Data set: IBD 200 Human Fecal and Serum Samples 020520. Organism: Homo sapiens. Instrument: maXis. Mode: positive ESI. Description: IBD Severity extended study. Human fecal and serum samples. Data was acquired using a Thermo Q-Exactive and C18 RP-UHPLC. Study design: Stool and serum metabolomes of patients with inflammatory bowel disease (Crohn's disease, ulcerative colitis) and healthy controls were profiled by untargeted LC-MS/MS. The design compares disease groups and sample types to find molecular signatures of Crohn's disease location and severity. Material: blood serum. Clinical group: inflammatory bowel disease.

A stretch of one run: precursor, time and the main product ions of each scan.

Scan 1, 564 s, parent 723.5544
mz Int.
86.0963 8.1
127.1472 3.0
146.9813 14.5
184.0731 26.5
185.0775 4.4
280.2648 3.1
361.2768 8.9
362.2811 3.0
540.4761 93.0
541.4813 37.4
542.4827 8.9
543.4875 3.7
585.5181 9.5
664.4688 100.0
665.4685 40.4
666.4711 16.6
667.4850 3.3
679.4642 3.9
721.5438 3.2
723.5438 71.5

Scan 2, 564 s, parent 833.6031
mz Int.
86.0960 3.8
146.9804 6.1
184.0731 100.0
185.0774 8.0
624.5011 3.7
645.4787 3.3
646.4886 19.2
647.4905 11.2
652.6011 4.3
770.4812 19.3
771.4847 9.2
772.4918 3.0
829.5564 26.6
830.5562 16.3
831.5598 4.6
833.6002 7.1

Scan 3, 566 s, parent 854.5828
mz Int.
86.0949 4.9
184.0731 100.0
185.0728 3.8
186.0784 5.0
261.2299 3.1
619.4937 3.5
623.4081 3.5
664.4709 3.9
671.4990 15.1
672.5142 4.5
681.4172 4.1
710.4761 3.8
723.5344 6.5
795.5012 13.7
796.4939 7.0
838.5434 4.0
850.6631 3.9
852.6329 3.5

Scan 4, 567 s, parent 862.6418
mz Int.
184.0723 23.3
252.2653 4.0
264.2691 70.4
265.2728 11.7
266.2759 3.0
282.2778 7.4
283.2779 3.1
502.4990 22.3
503.5026 6.2
520.5091 100.0
521.5101 43.8
522.5167 8.7
682.5635 3.5
723.5454 7.4
844.6166 19.5
845.6159 11.6
846.6161 3.2

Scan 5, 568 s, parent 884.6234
mz Int.
133.0855 9.0
184.0736 51.4
222.1594 6.3
230.1526 7.0
268.0018 7.9
283.0230 6.5
283.9964 6.4
313.2693 8.0
445.2542 6.9
623.5051 13.5
645.4875 18.6
723.5409 8.8
724.5416 8.0
769.4728 41.4
770.4733 18.4
812.5988 10.1
828.4512 9.5
828.5519 100.0
829.5532 34.1
830.5762 10.6
882.5549 6.5
882.7264 9.6

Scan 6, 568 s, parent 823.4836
mz Int.
86.0969 6.7
146.9805 21.3
184.0729 100.0
185.0774 6.3
303.9867 4.0
305.9821 14.8
306.9803 4.2
441.2319 3.5
478.3191 3.4
550.3264 3.5
623.5046 15.8
638.5822 3.8
645.4886 72.1
646.4874 19.5
762.5804 3.1
763.5856 4.5
769.4774 77.3
770.4803 15.2
806.5607 3.0
821.6460 4.7

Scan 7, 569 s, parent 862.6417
mz Int.
184.0728 5.7
252.2690 5.3
264.2692 74.8
265.2719 13.1
282.2789 9.6
490.4997 4.4
502.4987 19.1
503.5007 5.2
504.5091 3.5
520.5092 100.0
521.5131 37.0
522.5142 7.1
844.6157 20.3
845.6179 10.1
846.6219 3.3

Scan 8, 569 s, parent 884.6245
mz Int.
184.0695 39.4
191.1284 12.4
283.9995 9.2
623.5098 16.8
645.4895 22.0
651.5417 17.0
769.4865 25.9
770.5027 18.5
812.5989 9.3
827.5701 7.9
828.5580 100.0
829.5527 30.6
830.5544 14.7
880.5549 7.7
882.5744 12.3

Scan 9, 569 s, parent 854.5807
mz Int.
89.0593 8.8
101.0583 4.8
123.0425 7.6
146.9820 15.4
184.0743 100.0
273.1910 4.2
279.1686 4.2
650.5172 4.5
664.4673 5.3
671.4979 23.6
672.4755 6.3
673.5126 4.9
723.5424 5.8
724.5529 8.3
794.5063 8.8
795.4871 23.4
796.5031 10.6
852.6760 15.9
854.5684 20.5

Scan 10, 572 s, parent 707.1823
mz Int.
184.0731 100.0
185.0762 13.0
186.0772 5.7

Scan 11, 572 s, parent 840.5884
mz Int.
86.0957 3.1
184.0734 100.0
185.0756 6.9
654.6123 4.1
723.5530 3.8
777.5977 4.2
778.6166 7.1
836.5195 10.5
836.6565 4.8
837.5225 17.5
837.6823 8.8
838.5588 10.1
838.6215 4.1

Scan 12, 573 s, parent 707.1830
mz Int.
184.0728 100.0
185.0764 14.0
186.0761 9.3

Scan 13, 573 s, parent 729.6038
mz Int.
89.0592 3.1
146.9801 3.3
184.0729 100.0
185.0760 6.1
337.2741 36.2
338.2749 13.1
390.2770 9.4
391.2851 3.4
585.5281 6.4
587.5308 3.7
589.5244 6.4

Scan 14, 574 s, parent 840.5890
mz Int.
89.0618 4.3
147.1015 3.1
184.0730 100.0
185.0753 3.6
653.6144 3.3
655.4877 3.4
779.4884 4.1
780.4907 4.6
836.5168 11.1
837.5298 9.5
837.6807 7.5
838.5595 10.3
838.6304 4.5
840.5794 13.5

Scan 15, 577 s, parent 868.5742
mz Int.
89.0591 15.9
133.0842 5.3
184.0730 100.0
185.0756 14.5
189.1474 6.7
192.1303 6.0
305.7528 5.7
605.5469 7.2
606.5450 8.0
746.4778 6.0
750.5711 7.2
751.5294 13.3
804.5592 11.9
805.5609 14.1
806.5739 5.5
807.5798 7.0
810.6089 40.7
811.6057 18.5
823.4886 5.4
864.5683 5.3
865.5901 10.0
866.6248 7.6

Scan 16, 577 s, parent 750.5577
mz Int.
95.0855 4.4
107.0842 6.6
119.0850 5.6
121.1004 5.9
135.1185 5.6
184.0726 37.6
185.0763 4.4
201.1616 6.1
294.3163 6.9
307.3011 12.0
328.2622 5.5
359.2581 100.0
360.2599 32.3
361.2713 6.1
387.2878 12.0
392.2920 28.4
393.2949 8.4
466.3309 4.8
609.5260 14.8
610.5257 8.7
611.5361 17.8
612.5403 7.8

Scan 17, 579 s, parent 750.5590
mz Int.
109.0999 5.4
119.0853 8.1
129.0552 5.8
131.0858 5.0
133.1008 4.9
171.1145 4.7
184.0732 42.9
185.0765 4.3
294.3163 5.2
295.3144 3.9
307.3021 12.2
359.2577 100.0
360.2596 26.3
361.2727 7.0
387.2886 14.0
392.2931 23.3
393.2950 5.4
466.3286 6.4
609.5305 9.7
610.5273 6.0
611.5386 18.2
748.5243 5.1

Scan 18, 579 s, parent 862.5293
mz Int.
86.0982 7.5
89.0594 6.4
104.1068 5.6
146.9824 6.3
184.0733 53.8
185.0742 5.7
284.2963 6.5
379.1771 5.6
522.5230 33.5
523.5343 7.9
540.5362 26.0
541.5435 15.2
599.5013 5.9
621.4850 5.7
622.4989 9.2
623.5012 6.9
723.5313 10.5
745.4778 21.2
746.4830 17.5
804.5504 100.0
805.5531 38.8
806.5628 11.4

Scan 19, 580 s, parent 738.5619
mz Int.
83.0862 12.7
147.1172 9.5
184.0726 100.0
185.0819 9.8
205.1420 10.4
227.1259 10.7
325.1205 14.5
361.2751 30.9
378.2766 13.0
379.2867 10.2
381.1889 13.5
423.1964 8.5
461.2852 12.1
556.5017 20.6
601.5225 24.0
602.5048 14.1
603.5048 10.4
680.5094 14.3
681.5096 13.3
735.5441 12.0

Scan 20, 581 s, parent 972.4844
mz Int.
184.0705 3.3
621.4927 5.2
723.5415 3.6
745.4734 16.3
745.6897 4.4
746.4773 18.4
747.4843 4.5
769.4702 3.8
804.4696 3.6
804.5506 100.0
805.5577 59.3
806.5614 19.7
828.5519 9.1
829.5703 5.1
830.5704 3.5
862.5046 6.2

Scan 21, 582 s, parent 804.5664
mz Int.
86.0962 3.6
146.9815 8.5
184.0732 100.0
185.0764 5.4
599.5070 4.5
621.4865 24.5
622.4916 10.1
745.4804 23.0
746.4830 9.4

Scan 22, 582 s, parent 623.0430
mz Int.
289.9425 8.3
291.9404 6.8
393.9695 12.9
413.9782 9.0
415.9775 11.8
455.9857 11.7
457.9882 5.1
475.9940 17.8
477.9876 24.5
478.9888 7.2
540.0068 100.0
541.0115 11.5
558.0199 30.2
559.0140 6.4
602.0284 5.3

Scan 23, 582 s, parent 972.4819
mz Int.
184.0726 3.7
621.4877 10.2
745.4753 17.4
746.4778 13.1
804.5495 100.0
805.5535 47.2
806.5706 10.7
807.5558 5.4
810.6049 3.1
828.5541 3.8
829.5505 5.3

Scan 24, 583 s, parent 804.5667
mz Int.
86.0965 5.6
146.9816 13.0
184.0732 100.0
185.0754 4.8
599.5047 4.7
600.5098 3.4
621.4871 37.1
622.4915 16.6
623.4952 3.5
745.4790 33.9
746.4805 16.2
747.4874 4.4

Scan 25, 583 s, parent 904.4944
mz Int.
104.1069 5.6
184.0755 10.6
257.9567 3.2
303.9819 5.6
305.9805 100.0
306.9820 11.6
307.9865 3.9
602.2535 10.9
783.5793 3.1
802.5333 3.7
804.5620 3.7
818.5369 3.1
902.4725 4.3

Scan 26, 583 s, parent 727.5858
mz Int.
86.0975 3.5
95.0875 3.1
146.9823 12.0
184.0725 100.0
185.0769 6.3
337.2719 24.6
390.2842 4.2
541.4753 5.1
542.4853 4.1
589.5200 3.6
665.4748 7.9
666.4755 3.2
685.4365 5.7
724.5398 3.4

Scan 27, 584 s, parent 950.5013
mz Int.
86.0955 6.4
102.0632 6.6
104.1056 5.1
184.0726 92.6
305.9809 5.0
381.1993 5.9
478.3286 8.7
745.4507 7.5
782.5715 100.0
783.5728 34.1
784.5817 16.1
804.5526 50.0
805.5521 24.6
806.5661 6.9
807.5634 5.2
809.6556 5.4
810.6001 14.7
811.6174 5.6
904.4756 17.5
905.4773 6.9

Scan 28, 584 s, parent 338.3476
mz Int.
69.0704 51.0
79.0540 34.9
81.0697 60.6
83.0861 100.0
86.0598 18.2
93.0691 47.3
95.0850 55.9
97.0646 49.7
97.1014 77.7
100.0746 42.2
107.0845 33.1
109.1019 28.2
111.0810 32.9
111.1178 21.2
114.0899 42.1
121.1023 46.7
125.0961 37.7
128.1064 33.8
135.1171 47.1
139.1111 23.3
142.1250 15.1
149.1301 17.2

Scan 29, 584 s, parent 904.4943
mz Int.
103.0749 3.5
104.1063 5.9
184.0743 9.6
289.9850 7.2
303.9910 3.8
305.9808 100.0
306.9838 14.9
307.9856 5.9
478.3379 7.0
599.5117 3.5
602.2465 17.7
603.2598 8.6
618.2794 4.3
648.2566 3.4
663.2314 3.3
802.5442 6.2
803.5316 3.8
804.5554 7.4
805.5630 6.4
836.6907 3.6
901.7016 4.6
902.4734 9.1

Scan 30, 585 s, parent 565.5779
mz Int.
184.0695 14.1
263.1243 6.6
281.2924 16.6
282.2786 100.0
283.2823 47.6
299.3048 24.3
300.3050 7.7
309.3225 20.1
310.3110 96.2
311.3130 28.5
327.3399 13.1
349.1605 6.7
361.1603 6.7
379.1909 6.2
409.6932 5.3
439.2272 5.7

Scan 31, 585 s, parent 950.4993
mz Int.
125.0012 5.7
184.0734 100.0
185.0753 15.1
305.9745 20.1
385.3407 5.6
587.5385 5.7
745.5001 8.8
746.4799 7.8
782.5670 87.0
783.5720 37.5
784.5731 11.2
785.5778 6.1
788.5930 7.2
804.5517 59.8
805.5537 26.5
806.5718 15.5
807.5590 5.1
810.5971 10.4
811.5900 5.5
904.4636 18.2
905.4818 9.1

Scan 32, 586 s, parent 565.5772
mz Int.
181.0821 5.4
281.2956 20.4
282.2794 100.0
283.2819 25.6
299.3045 24.4
300.3094 11.1
309.1216 4.4
309.3261 21.3
310.3111 86.5
311.3146 27.6
327.3359 30.5
328.3416 8.8
563.4011 6.9
563.4691 5.0

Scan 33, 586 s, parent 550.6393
mz Int.
123.0380 65.3
133.1042 52.6
209.0824 51.7
251.1249 61.0
295.1450 63.6
339.1928 63.6
355.0703 51.7
367.1744 55.9
489.4670 49.2
547.3820 100.0

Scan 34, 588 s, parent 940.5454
mz Int.
89.0614 7.5
184.0730 5.8
305.9817 8.7
621.4932 6.8
622.4944 9.9
631.5511 5.8
745.4709 16.8
746.4776 18.8
747.4774 5.1
783.5656 5.6
804.5494 100.0
805.5582 55.3
806.5612 9.7
809.6382 5.4

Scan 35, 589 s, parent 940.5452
mz Int.
86.0963 9.5
95.0834 3.9
325.0030 7.6
621.4854 7.1
622.4819 4.5
745.4729 24.1
746.4924 6.0
747.4797 5.4
804.5521 100.0
805.5599 46.4
806.5563 12.3
937.6137 4.4

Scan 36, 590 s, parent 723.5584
mz Int.
95.0846 3.5
146.9801 3.3
184.0735 100.0
185.0721 8.9
305.2797 4.3
337.2716 12.6
363.2893 9.7
365.1805 3.6
390.2827 6.4
523.4802 4.6
540.4791 10.9
541.4810 4.1
545.4557 4.8
664.4668 12.9
665.4726 8.6
666.4711 4.7
669.4495 5.5
685.4308 7.9
686.4407 3.7
708.6632 3.4
721.3497 5.6
723.5560 70.2

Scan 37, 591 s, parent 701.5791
mz Int.
184.0730 100.0
185.0763 5.2
252.2681 6.5
264.2681 66.8
265.2721 13.4
282.2781 8.7
502.4990 5.6
520.5077 12.3
521.5135 4.6
682.5662 4.9

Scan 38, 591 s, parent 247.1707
mz Int.
66.0350 9.9
107.0600 12.7
108.0648 5.5
124.0858 100.0
125.0908 8.1
148.0861 31.7

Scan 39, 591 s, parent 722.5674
mz Int.
89.0576 5.0
95.0831 9.6
123.0389 5.2
146.9824 12.0
184.0733 100.0
185.0775 10.1
186.0747 5.7
219.1641 6.5
253.0986 4.5
315.1752 4.8
337.2716 21.0
363.2927 12.7
390.2728 6.0
503.3091 4.7
540.4742 16.5
542.4814 8.7
585.5205 5.4
664.4700 29.8
665.4733 4.7
685.4288 7.7

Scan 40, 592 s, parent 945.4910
mz Int.
184.0733 67.8
223.1015 5.2
621.4947 6.2
622.4983 6.7
745.4788 11.3
746.4872 7.1
747.4962 6.0
782.5735 42.0
783.5773 14.6
804.4050 4.8
804.4740 4.9
804.5532 100.0
805.5545 64.7
806.5469 10.6
810.6002 5.6
904.4632 8.3

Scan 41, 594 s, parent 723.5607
mz Int.
86.0960 5.7
133.0862 5.5
146.9807 10.0
184.0721 100.0
185.0755 9.4
337.2003 5.0
337.2728 25.4
363.2932 17.8
365.1893 4.8
390.2728 10.3
403.2244 4.6
540.4754 23.5
541.4689 11.4
542.4936 4.8
585.5200 5.6
664.4641 15.4
665.4623 6.3
666.4787 10.4
669.4439 5.7
685.4367 12.2
686.4384 6.1
721.3859 6.2

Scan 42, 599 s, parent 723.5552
mz Int.
86.0984 4.2
123.0416 4.3
146.9801 7.1
184.0730 100.0
237.1099 4.2
279.2674 4.3
337.2744 20.7
363.2912 10.6
523.4647 4.8
540.4700 14.4
541.4783 7.8
585.5274 4.2
664.4600 7.7
665.4707 7.2
669.4519 9.7
685.4373 6.4
721.4437 5.8
721.5164 4.9

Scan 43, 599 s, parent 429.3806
mz Int.
95.0853 4.7
107.0853 5.4
135.0798 7.4
137.0954 11.8
149.0962 15.6
151.0753 3.8
163.1121 14.9
164.1181 4.2
165.0913 100.0
175.1126 6.0
176.0846 4.5
177.0902 16.2
177.1283 4.0
187.1130 5.1
189.1301 5.5
191.1057 21.6
201.1320 4.2
204.1125 6.9
205.1222 15.2
219.1398 11.3
233.1572 7.0
427.3049 4.5

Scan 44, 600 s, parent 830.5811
mz Int.
86.0962 4.9
146.9818 11.6
184.0725 100.0
645.4864 6.0
646.4958 5.9
647.5062 17.6
648.5049 10.8
769.4817 9.2
771.5002 19.1
772.4974 7.9
776.5861 3.7
804.5419 3.4
828.5508 9.8
828.6647 3.1

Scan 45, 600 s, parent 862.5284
mz Int.
133.0864 8.4
146.9832 5.7
184.0742 24.1
453.3289 4.5
526.3403 5.4
528.0082 5.2
621.4876 14.5
622.4928 11.7
627.5436 8.0
723.5458 9.0
745.4763 35.1
746.4843 17.7
804.4637 5.0
804.5571 100.0
805.5474 49.4
806.5516 14.2
810.5969 4.3

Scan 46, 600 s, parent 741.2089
mz Int.
73.0492 8.4
107.0844 7.3
147.0653 21.1
149.0443 14.3
177.1121 10.0
184.0725 100.0
203.1806 9.4
225.0387 9.1
239.0952 7.3
281.0492 37.3
293.2812 10.6
299.0673 20.4
341.0139 21.7
355.0678 19.8
359.0281 21.4
360.0303 14.6
361.2773 12.5
415.0369 13.2
503.1054 9.5
597.4945 21.7
598.4943 14.9
681.4426 8.8

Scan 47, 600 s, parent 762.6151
mz Int.
184.0731 100.0
203.1801 3.5
341.3029 15.0
627.5330 44.4

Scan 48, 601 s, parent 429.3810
mz Int.
95.0845 4.9
107.0853 7.2
109.1022 4.8
135.0830 6.2
137.0979 7.6
139.0747 5.0
149.0957 18.3
151.0745 4.9
159.1151 4.8
163.1109 16.4
165.0906 100.0
166.0944 8.6
167.0709 7.9
173.1316 5.2
177.0907 16.0
177.1268 11.6
189.1283 6.1
191.1068 14.8
205.1229 15.8
219.1385 4.4
233.1516 7.0
247.1699 4.7

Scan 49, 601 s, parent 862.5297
mz Int.
86.0966 3.5
184.0725 15.4
599.5020 8.0
621.4834 7.3
622.4780 5.1
627.5400 4.9
745.4863 21.1
746.4783 11.8
795.5989 3.0
804.5511 100.0
805.5560 43.8
806.5616 7.7
807.5649 3.8
860.1957 3.0
862.5194 7.2

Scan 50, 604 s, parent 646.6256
mz Int.
109.1027 4.5
123.0422 5.0
250.2499 4.5
262.2538 100.0
263.2584 19.5
264.2673 23.4
265.2712 12.5
280.2658 15.6
281.2628 5.0
323.1110 4.8
586.4962 4.8
628.5976 13.6
629.6087 11.2
643.3955 5.0
643.5807 5.4

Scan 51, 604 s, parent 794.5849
mz Int.
120.9651 4.3
164.0083 12.4
184.0729 100.0
185.0750 7.8
186.0773 5.1
649.5160 9.1
650.5216 8.1
651.5341 6.1
653.5528 6.2
654.5554 4.3
747.4884 6.1
748.4961 4.9
790.5399 9.4
790.6122 3.0
791.5423 10.2
792.5839 4.3

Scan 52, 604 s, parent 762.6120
mz Int.
184.0733 100.0
185.0755 7.0
341.3051 21.1
361.2727 4.7
623.5093 7.1
624.5062 4.8
627.5343 56.5

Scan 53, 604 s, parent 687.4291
mz Int.
181.0862 8.4
184.0730 100.0
185.0775 7.4
191.0647 4.9
325.1662 4.9
627.5310 4.7
684.4767 4.7
685.3555 12.1
685.4362 29.8

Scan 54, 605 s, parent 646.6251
mz Int.
181.0840 4.9
183.0637 3.7
184.0779 4.6
217.1029 4.3
250.2514 10.6
262.2520 100.0
263.2553 26.4
264.2690 9.5
265.2683 3.7
280.2622 10.7
293.1950 4.0
307.1473 4.4
310.3157 5.2
336.1573 3.6
376.1353 3.8
599.6120 5.3
643.5367 5.8
643.5777 7.7
644.5187 8.5
644.5870 4.3

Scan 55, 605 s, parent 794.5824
mz Int.
120.9672 3.5
164.0072 9.2
184.0731 100.0
185.0753 12.2
649.5157 11.8
650.5190 7.4
651.5316 7.5
652.5427 3.9
653.5533 7.3
654.5629 3.9
747.4979 3.7
748.4961 5.7
790.5372 8.2
791.5387 11.6
792.5526 3.4
792.5871 3.4

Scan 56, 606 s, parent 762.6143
mz Int.
184.0727 100.0
185.0758 9.5
330.2767 3.2
341.3085 12.7
623.4990 4.7
627.5358 58.7

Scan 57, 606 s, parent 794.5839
mz Int.
120.9651 5.7
164.0079 12.8
184.0726 100.0
185.0761 13.4
186.0797 4.0
627.5413 3.8
649.5240 9.0
650.5170 9.6
651.5298 5.7
653.5477 7.4
654.5604 5.6
748.4963 6.4
755.5032 3.1
790.5434 8.4
790.6203 4.9
791.5429 9.6
792.5734 5.6

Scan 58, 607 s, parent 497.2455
mz Int.
123.0406 11.8
124.0839 3.7
158.1526 3.5
187.0358 100.0
188.0397 18.5
209.0867 3.3
223.1010 5.2
295.1548 3.3
435.2432 4.2
453.3360 12.0
454.3383 8.5
495.2863 4.8

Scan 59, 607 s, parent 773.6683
mz Int.
81.0698 3.7
93.0710 3.5
95.0847 4.0
105.0697 3.7
119.0865 3.6
121.1010 4.5
143.0833 4.2
184.0730 100.0
185.0783 6.3
307.3017 10.1
341.1581 3.4
341.3054 14.3
342.3050 8.9
354.2861 3.5
385.2727 98.9
386.2764 17.9
392.2922 22.7
627.5367 7.8
628.5403 43.7
629.5411 36.1
630.5455 10.2
635.5394 9.7

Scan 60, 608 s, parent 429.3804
mz Int.
81.0697 3.7
107.0848 3.1
109.1007 4.4
121.1011 3.8
135.0801 5.7
137.0599 3.1
137.0942 6.6
139.0760 3.3
149.0955 15.6
151.0756 3.8
159.1161 3.7
163.1108 17.7
165.0906 100.0
166.0933 11.4
167.0697 5.4
175.1108 8.8
177.0913 18.5
187.1117 3.9
191.1064 18.8
201.1273 4.6
205.1229 16.6
219.1374 5.7

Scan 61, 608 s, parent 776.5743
mz Int.
184.0731 100.0
385.2738 18.0
386.2781 4.4

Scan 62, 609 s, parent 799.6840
mz Int.
86.0965 9.1
120.9667 4.3
146.9812 35.5
164.0083 7.3
184.0736 84.3
185.0758 6.5
313.2795 5.6
367.1642 4.4
369.1865 3.6
439.2390 3.5
489.2375 7.0
599.5048 20.1
600.5156 5.7
621.4835 100.0
622.4888 23.0
654.5591 4.1
655.5571 3.8
745.4801 89.8
746.4774 25.5
755.4979 14.3
756.5024 6.7
796.6179 3.6

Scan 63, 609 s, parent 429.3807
mz Int.
107.0867 4.0
109.1000 4.1
119.0857 4.4
135.0803 4.7
135.1168 3.9
137.0957 12.2
149.0956 12.6
151.0751 8.2
163.1120 21.8
165.0907 100.0
166.0940 11.6
167.0707 5.7
173.0962 5.0
175.1120 6.9
176.0828 3.7
177.0912 17.8
177.1275 3.9
187.1106 4.1
191.1072 19.7
203.1062 4.5
205.1219 15.5
219.1374 7.1
